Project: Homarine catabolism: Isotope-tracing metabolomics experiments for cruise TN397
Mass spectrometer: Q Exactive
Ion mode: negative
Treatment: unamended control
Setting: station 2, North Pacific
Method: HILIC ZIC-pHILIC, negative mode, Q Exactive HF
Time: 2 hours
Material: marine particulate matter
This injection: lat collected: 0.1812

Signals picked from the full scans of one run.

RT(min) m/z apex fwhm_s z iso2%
1.81 199.0068 1.2e5 5 - -
1.81 187.1335 6.4e4 10 - -
1.81 169.0136 6.3e4 7 - -
1.81 239.1128 5.1e4 6 - -
1.81 152.0345 5.0e4 12 - -
1.81 170.0465 4.8e4 5 - -
1.82 198.0783 2.7e5 21 - -
1.82 224.9849 2.4e5 6 - -
1.82 117.0194 1.2e5 5 - -
1.82 183.0671 1.1e5 26 - -
1.82 147.0304 1.0e5 38 - -
1.82 93.0196 7.7e4 24 - -
1.82 160.0838 6.0e4 5 - -
1.82 205.0727 5.8e4 12 - -
1.82 99.0553 5.6e4 5 - -
1.84 146.0715 3.3e5 15 - -
1.84 151.0393 8.7e4 12 - -
1.84 82.9599 6.8e4 24 - -
1.84 187.0814 6.8e4 6 - -
1.84 132.0194 5.7e4 5 - -
1.84 147.0556 5.5e4 7 - -
1.85 137.0235 2.8e5 5 - -
1.85 112.0506 1.1e5 24 - -
1.85 169.0513 1.1e5 64 - -
1.85 137.0712 9.1e4 25 - -
1.85 107.0491 8.8e4 15 - -
1.85 237.0892 6.9e4 7 - -
1.85 179.0934 5.6e4 6 - -
1.85 349.2025 5.1e4 8 - -
1.87 61.9982 1.5e5 77 - -
1.87 163.0394 1.2e5 10 - -
1.87 183.1022 7.5e4 6 - -
1.87 255.0997 6.1e4 9 - -
1.88 305.1248 9.9e4 10 - -
1.88 180.0333 6.8e4 5 - -
1.88 199.0979 5.9e4 8 - -
1.90 159.1020 4.9e4 5 - -
1.91 138.0188 1.6e5 11 - -
1.91 174.9370 6.1e4 5 - -
1.91 164.0573 4.6e4 11 - -
1.93 167.0195 5.4e4 5 - -
1.93 168.0773 5.3e4 7 - -
1.94 135.0667 3.3e5 24 - -
1.94 104.0244 2.4e5 11 - -
1.94 151.0618 1.5e5 27 - -
1.94 117.0195 1.2e5 13 - -
1.94 113.0598 7.3e4 6 - -
1.94 96.0193 6.7e4 21 - -
1.94 193.0728 6.7e4 14 - -
1.94 95.9512 6.6e4 12 - -
1.94 187.0981 6.4e4 29 - -
1.94 116.0344 6.4e4 24 - -
1.94 172.0705 5.5e4 17 - -
1.96 131.0704 4.7e5 6 - -
1.96 69.0083 3.8e5 24 - -
1.96 76.0029 1.8e5 19 - -
1.96 138.0301 1.4e5 12 - -
1.96 80.0243 1.2e5 21 - -
1.96 203.0934 1.1e5 106 - -
1.96 95.9750 4.9e4 11 - -
1.97 219.0523 2.0e5 5 - -
1.97 61.0361 1.3e5 37 - -
1.97 154.0866 1.1e5 41 - -
1.97 139.0027 7.8e4 4 - -
1.97 243.1000 7.7e4 12 - -
1.97 157.0116 7.6e4 8 - -
1.97 189.0892 7.5e4 16 - -
1.97 112.0141 5.7e4 5 - -
1.97 229.0844 5.4e4 12 - -
1.97 197.0828 5.4e4 5 - -
1.99 245.1033 1.3e5 12 - -
2.00 139.0505 1.2e5 16 - -
2.00 123.0190 1.2e5 110 - -
2.00 164.0459 1.0e5 39 - -
2.00 176.0573 8.3e4 42 - -
2.00 126.0300 6.8e4 8 - -
2.02 157.0863 1.6e5 11 - -
2.02 109.0649 9.2e4 4 - -
2.02 155.0706 6.7e4 6 - -
2.02 99.0441 6.3e4 11 - -
2.03 122.0714 1.5e5 26 - -
2.03 173.1178 1.2e5 8 - -
2.03 121.0591 1.1e5 56 - -
2.03 66.0166 8.1e4 20 - -
2.03 147.0557 8.0e4 13 - -
2.03 105.9826 7.8e4 6 - -
2.03 132.0388 7.6e4 24 - -
2.03 134.0545 7.2e4 25 - -
2.03 178.0617 6.2e4 8 - -
2.06 115.0390 2.0e5 9 - -
2.06 61.0270 1.2e5 12 - -
2.06 208.1103 5.4e4 13 - -
2.06 132.0195 4.7e4 11 - -
2.08 96.9086 1.2e5 9 - -
2.09 110.0237 8.2e4 59 - -
2.09 90.9702 6.5e4 17 - -
2.11 170.9963 8.5e4 29 - -
2.12 193.1079 2.1e5 5 - -
2.14 133.9909 2.2e5 5 - -
2.14 200.0938 1.7e5 27 - -
2.14 201.0773 1.2e5 17 - -
2.14 164.8992 1.0e5 7 - -
2.14 199.1701 1.0e5 14 - -
2.14 201.0891 8.8e4 51 - -
2.14 110.0713 8.5e4 6 - -
2.14 139.9372 6.4e4 7 - -
2.14 116.0344 5.7e4 11 - -
2.15 186.0781 5.5e5 18 - -
2.15 96.0557 5.4e5 81 - -
2.15 76.9869 4.6e5 5 - -
2.15 121.0398 4.0e5 10 - -
2.15 146.0715 3.9e5 14 - -
2.15 134.0715 3.8e5 24 - -
2.15 108.0193 3.7e5 10 - -
2.15 144.0559 3.7e5 73 - -
2.15 89.0134 3.3e5 23 - -
2.15 119.0605 2.9e5 29 - -
2.15 160.0509 2.7e5 6 - -
2.15 94.0288 2.4e5 33 - -
2.15 123.0667 2.4e5 26 - -
2.15 135.0555 2.3e5 55 - -
2.15 156.0560 2.2e5 6 - -
2.15 148.0621 2.1e5 17 - -
2.15 216.0890 2.0e5 6 - -
2.15 158.0466 1.8e5 12 - -
2.15 117.0198 1.7e5 7 - -
2.15 73.0158 1.7e5 22 - -
2.15 213.0891 1.6e5 9 - -
2.15 162.9023 1.4e5 6 - -
2.15 169.0512 1.4e5 6 - -
2.15 61.0043 1.3e5 17 - -
2.15 134.0589 1.2e5 31 - -
2.15 146.0545 1.1e5 32 - -
2.15 196.0625 1.1e5 56 - -
2.15 191.0571 1.0e5 24 - -
2.15 237.0894 9.9e4 13 - -
2.15 150.0301 8.6e4 20 - -
2.15 230.1049 7.6e4 15 - -
2.15 227.1050 7.5e4 23 - -
2.15 179.0569 7.4e4 17 - -
2.15 159.0306 7.3e4 8 - -
2.15 224.0942 7.1e4 22 - -
2.15 218.1046 6.8e4 8 - -
2.15 197.0825 5.8e4 13 - -
2.17 151.0393 7.7e4 16 - -
2.19 237.1244 4.1e5 52 1 -
2.19 214.0807 1.1e5 31 - -
2.19 241.0727 9.4e4 17 - -
2.19 169.0864 8.5e4 6 - -
2.20 87.0189 9.3e4 30 - -
2.20 123.0303 5.1e4 16 - -
2.22 199.0612 1.6e5 13 - -
2.22 127.0504 1.2e5 19 - -
2.22 131.0705 5.8e4 7 - -
2.23 93.0003 4.0e5 5 - -
2.23 74.9896 3.0e5 5 - -
2.23 92.0206 2.3e5 4 - -
2.23 93.0179 2.0e5 4 - -
2.23 156.9958 1.1e5 4 - -
2.23 141.0549 7.8e4 8 - -
2.23 126.0300 5.3e4 7 - -
2.23 164.0653 5.1e4 17 - -
2.25 283.1191 1.0e5 10 - -
2.25 166.0616 7.6e4 6 - -
2.25 82.9599 7.1e4 6 - -
2.26 61.0174 5.0e5 13 - -
2.26 201.1242 2.0e5 12 - -
2.26 173.0454 1.9e5 7 - -
2.26 143.0706 1.4e5 11 - -
2.26 114.9353 1.1e5 101 - -
2.26 108.0445 9.2e4 32 - -
2.26 152.9856 8.8e4 5 - -
2.28 187.0611 3.0e5 7 - -
2.28 208.1102 2.2e5 5 - -
2.28 231.1351 9.3e4 7 - -
2.28 158.0816 8.7e4 5 - -
2.28 124.0590 6.2e4 16 - -
2.29 357.0620 4.8e5 5 - -
2.29 172.0615 4.5e5 5 - -
2.29 117.0547 4.1e5 5 - -
2.29 186.1131 3.9e5 3 - -
2.29 129.0548 3.9e5 5 - -
2.29 111.0077 2.8e5 5 - -
2.29 221.0679 2.6e5 4 - -
2.29 99.0077 2.5e5 5 - -
2.29 124.9904 2.4e5 10 - -
2.29 99.0441 1.8e5 5 - -
2.29 187.1085 1.5e5 5 - -
2.29 146.0458 1.4e5 8 - -
2.29 101.0234 1.2e5 13 - -
2.29 217.1194 1.1e5 6 - -
2.29 113.0234 1.1e5 5 - -
2.29 151.0506 7.5e4 18 - -
2.29 228.0891 7.5e4 12 - -
2.29 125.0235 6.3e4 6 - -
2.29 122.0544 6.0e4 16 - -
2.29 95.9750 5.7e4 8 - -
2.29 154.0615 4.9e4 14 - -
2.31 289.0933 3.1e5 6 - -
2.31 119.0162 2.7e5 4 - -
2.31 112.0394 1.0e5 49 - -
2.31 143.0351 8.9e4 9 - -
2.31 243.0998 6.8e4 11 - -
2.31 112.0142 5.3e4 28 - -
2.32 214.0806 1.2e5 11 - -
2.32 97.9632 7.6e4 13 - -
2.32 134.8938 6.2e4 21 - -
2.34 213.0120 2.4e5 13 - -
2.34 169.0976 2.1e5 34 - -
2.34 196.9230 1.6e5 11 - -
2.34 97.0088 9.1e4 18 - -
2.34 100.0030 4.9e4 13 - -
2.36 308.0484 1.7e5 20 - -
2.36 136.9392 1.3e5 10 - -
2.36 90.9702 1.2e5 25 - -
2.36 96.9086 1.1e5 19 - -
2.36 176.9970 7.4e4 16 - -
2.37 85.0284 5.5e5 19 - -
2.37 61.0009 5.2e5 8 - -
2.37 150.0301 7.1e4 25 - -
2.37 174.0667 6.5e4 21 - -
2.37 141.0661 6.3e4 5 - -
2.37 159.0303 5.0e4 9 - -
2.39 122.0350 4.2e5 7 - -
2.39 61.0108 6.7e4 9 - -
2.39 99.0553 5.5e4 24 - -
2.40 137.0348 2.6e5 20 - -
2.40 146.0545 5.0e4 15 - -
2.42 174.9369 7.5e4 19 - -
2.42 178.0617 5.0e4 6 - -
2.43 61.9864 1.1e5 36 - -
2.43 207.0118 5.6e4 15 - -
2.43 193.0727 5.1e4 5 - -
2.43 114.0550 4.8e4 5 - -
2.45 61.0270 1.2e5 14 - -
2.45 74.9927 1.2e5 38 - -
2.45 82.9599 7.4e4 70 - -
2.46 167.0570 1.5e5 226 - -
2.46 88.0393 6.4e4 15 - -
2.48 93.0196 4.5e4 14 - -
2.49 154.9978 1.1e5 9 - -
2.49 111.0078 5.7e4 9 - -
2.49 151.0063 4.6e4 12 - -
2.51 122.0350 4.4e5 6 - -
2.51 102.0550 1.9e5 73 - -
2.51 134.0463 7.9e4 31 - -
2.51 143.0353 7.6e4 12 - -
2.51 196.0626 7.1e4 8 - -
2.51 201.0890 6.6e4 8 - -
2.51 119.0479 5.3e4 9 - -
2.52 168.0495 1.1e5 11 - -
2.52 61.0365 1.1e5 51 - -
2.52 176.0824 6.8e4 16 - -
2.52 157.0115 6.0e4 15 - -
2.52 137.0712 5.9e4 13 - -
2.52 117.0186 5.8e4 20 - -
2.54 61.0008 5.5e5 26 - -
2.54 228.0698 6.4e4 40 - -
2.54 189.0891 5.9e4 10 - -
2.54 228.0889 5.9e4 13 - -
2.57 122.0238 2.8e5 17 - -
2.57 117.0199 9.1e4 6 - -
2.57 83.0433 7.1e4 15 - -
2.57 151.0393 4.5e4 5 - -
2.58 61.0271 1.1e5 32 - -
2.60 80.0243 4.9e4 6 - -
2.61 124.0586 5.1e4 14 - -
2.61 115.0058 4.8e4 15 - -
2.66 169.0513 7.3e4 14 - -
2.66 214.0788 7.2e4 17 - -
2.66 155.0355 7.1e4 18 - -
2.66 119.0354 6.8e4 15 - -
2.67 114.9353 1.9e5 10 - -
2.67 133.0861 6.0e4 18 - -
2.69 214.0811 9.0e4 38 - -
2.69 337.9064 5.7e4 12 - -
2.69 99.0441 5.2e4 12 - -
2.71 116.9335 6.6e4 22 - -
2.72 61.0360 1.2e5 17 - -
2.72 239.1400 6.4e4 37 - -
2.74 239.1130 4.9e4 38 - -
2.74 215.0096 4.6e4 8 - -
2.77 61.0368 8.8e4 8 - -
2.77 171.1021 4.8e4 15 - -
2.80 108.0445 5.1e4 15 - -
2.81 122.0350 5.1e5 19 - -
2.81 179.0569 8.9e4 14 - -
2.81 137.0711 8.3e4 62 - -
2.81 154.0614 6.8e4 15 - -
2.81 131.0435 6.6e4 9 - -
2.81 176.0572 6.1e4 13 - -
2.81 93.0196 5.9e4 36 - -
2.81 228.0697 5.7e4 20 - -
2.81 227.1048 5.1e4 7 - -
2.81 243.0998 5.0e4 12 - -
2.83 61.0175 4.0e5 7 - -
2.83 117.0197 9.5e4 8 - -
2.83 157.0862 4.9e4 9 - -
2.83 151.0062 4.7e4 7 - -
2.83 143.0355 4.6e4 8 - -
2.84 126.9519 1.1e5 10 - -
2.84 61.0058 7.8e4 22 - -
2.86 149.0825 8.2e4 43 - -
2.86 241.0841 6.0e4 12 - -
2.86 211.0736 5.8e4 34 - -
2.86 200.0574 5.0e4 18 - -
2.86 237.0893 4.5e4 7 - -
2.88 171.1384 7.4e4 70 - -
2.88 139.9372 6.3e4 7 - -
2.88 99.0077 6.0e4 22 - -
2.89 166.0616 9.5e4 9 - -
2.89 150.0301 6.7e4 11 - -
2.89 201.0890 5.6e4 13 - -
2.89 226.9797 4.6e4 17 - -
2.89 218.1046 4.5e4 9 - -
2.91 100.0029 5.4e4 11 - -
2.91 180.0773 4.6e4 13 - -
2.92 126.0300 7.2e4 42 - -
2.92 189.0890 5.1e4 20 - -
2.92 129.0297 5.0e4 14 - -
2.94 61.0014 3.3e5 13 - -
2.94 157.0114 5.3e4 6 - -
2.95 146.0545 1.1e5 7 - -
2.95 117.0193 9.0e4 10 - -
2.95 99.0553 5.8e4 16 - -
2.95 151.0505 5.5e4 26 - -
2.95 96.9837 5.0e4 9 - -
2.95 137.0541 4.9e4 20 - -
2.97 61.0369 9.2e4 7 - -
2.97 108.0445 4.8e4 13 - -
2.97 96.0193 4.8e4 37 - -
2.98 221.1543 4.5e4 11 - -
3.00 61.0360 1.1e5 18 - -
3.00 473.2830 5.6e4 14 - -
3.00 134.0463 4.9e4 16 - -
3.03 121.0509 5.2e5 10 - -
3.03 293.1765 8.6e4 71 - -
3.03 119.0162 5.5e4 8 - -
3.05 230.1048 7.7e4 25 - -
3.05 201.0890 6.1e4 21 - -
3.05 176.0572 5.1e4 10 - -
3.06 61.0270 8.8e4 21 - -
3.09 96.9763 1.8e5 26 - -
3.09 136.9905 1.6e5 21 - -
3.09 173.0455 1.4e5 23 - -
3.09 124.0389 4.5e4 12 - -
3.13 210.0784 9.7e4 11 - -
3.13 146.0464 9.1e4 92 - -
3.13 169.0513 5.7e4 23 - -
3.13 139.0616 5.3e4 6 - -
3.14 228.0889 7.0e4 45 - -
3.14 144.9746 4.8e4 28 - -
3.16 125.0347 4.0e5 27 - -
3.16 80.0243 1.0e5 36 - -
3.16 117.0196 9.7e4 10 - -
3.16 115.0503 8.5e4 90 - -
3.16 159.0305 6.2e4 9 - -
3.16 178.0617 5.1e4 9 - -
3.16 126.0300 5.0e4 9 - -
3.22 76.9869 3.4e5 28 - -
3.22 227.2018 5.7e4 15 - -
3.22 103.0291 5.3e4 8 - -
3.23 110.0713 6.5e4 37 - -
3.25 61.0271 1.1e5 21 - -
3.25 119.0353 9.3e4 19 - -
3.25 131.0434 6.4e4 19 - -
3.25 116.0343 5.9e4 14 - -
3.25 224.0942 4.6e4 11 - -
3.27 93.0447 1.3e5 27 - -
3.27 125.0711 9.3e4 30 - -
3.27 235.1214 9.1e4 53 - -
3.27 112.0506 7.1e4 18 - -
3.27 249.0983 6.6e4 10 - -
3.27 176.0573 6.0e4 15 - -
3.27 243.0998 5.8e4 8 - -
3.27 83.0433 5.7e4 19 - -
3.27 218.1047 5.5e4 10 - -
3.27 99.0077 5.4e4 12 - -
3.27 132.0194 5.3e4 8 - -
3.27 132.0388 5.0e4 9 - -
3.28 227.1050 6.0e4 34 - -
3.28 135.0385 5.1e4 5 - -
3.32 214.0804 1.0e5 60 - -
3.32 194.9101 1.0e5 12 - -
3.32 289.0933 6.9e4 33 - -
3.32 221.1548 4.7e4 5 - -
3.33 239.1400 6.5e4 30 - -
3.36 192.9130 2.0e5 10 - -
3.36 109.9410 6.3e4 47 - -
3.38 117.0196 1.0e5 12 - -
3.38 200.0575 5.7e4 13 - -
3.38 164.0571 4.9e4 9 - -
3.38 154.0614 4.7e4 10 - -
3.39 160.9719 8.6e4 13 - -
3.39 155.0355 6.7e4 7 - -
3.39 191.0570 4.8e4 7 - -
3.41 151.0506 6.7e4 9 - -
3.41 101.0233 6.7e4 19 - -
3.41 61.0368 6.3e4 12 - -
3.41 176.0937 4.5e4 8 - -
